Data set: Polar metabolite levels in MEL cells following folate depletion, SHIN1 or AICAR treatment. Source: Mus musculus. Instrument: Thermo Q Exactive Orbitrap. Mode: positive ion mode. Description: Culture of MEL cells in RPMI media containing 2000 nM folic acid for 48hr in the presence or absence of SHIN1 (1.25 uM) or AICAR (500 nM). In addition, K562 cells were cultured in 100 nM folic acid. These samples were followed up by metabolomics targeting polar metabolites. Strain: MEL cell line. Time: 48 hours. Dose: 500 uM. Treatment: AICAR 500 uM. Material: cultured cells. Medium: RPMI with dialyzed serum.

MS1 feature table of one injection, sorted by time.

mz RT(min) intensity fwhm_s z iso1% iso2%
226.046 3.02 6.2e5 17 - - -
195.088 3.02 5.7e5 9 - - -
233.114 3.02 5.6e5 14 - - -
216.125 3.02 5.6e5 10 - - -
238.130 3.02 5.5e5 9 - - -
211.119 3.02 5.3e5 17 - - -
234.135 3.02 5.3e5 17 - - -
196.108 3.02 5.2e5 13 - - -
178.098 3.02 4.9e5 10 - - -
146.093 3.02 4.8e5 11 - - -
123.092 3.02 4.8e5 14 - - -
247.130 3.02 4.8e5 33 - - -
182.104 3.02 4.7e5 17 - - -
127.098 3.02 4.7e5 34 - - -
141.085 3.02 4.7e5 6 - - -
250.130 3.02 4.4e5 6 - - -
150.066 3.02 4.4e5 17 - - -
235.130 3.02 4.4e5 9 - - -
243.135 3.02 4.0e5 30 - - -
171.088 3.02 3.8e5 13 - - -
238.082 3.02 3.8e5 14 - - -
180.113 3.02 3.7e5 10 - - -
75.055 3.02 3.7e5 10 - - -
125.108 3.02 3.7e5 26 - - -
273.146 3.02 3.5e5 4 - - -
214.109 3.02 3.4e5 14 - - -
212.114 3.02 3.4e5 7 - - -
277.141 3.02 3.4e5 9 - - -
104.090 3.02 3.4e5 6 - - -
718.539 3.02 3.3e5 6 - - -
465.043 3.02 3.3e5 9 - - -
210.099 3.02 3.1e5 6 - - -
271.130 3.02 3.1e5 9 - - -
227.104 3.02 3.1e5 9 - - -
157.109 3.02 3.1e5 19 - - -
257.114 3.02 3.1e5 9 - - -
274.141 3.02 3.1e5 7 - - -
270.146 3.02 3.0e5 4 - - -
276.072 3.02 3.0e5 19 - - -
170.129 3.02 2.9e5 21 - - -
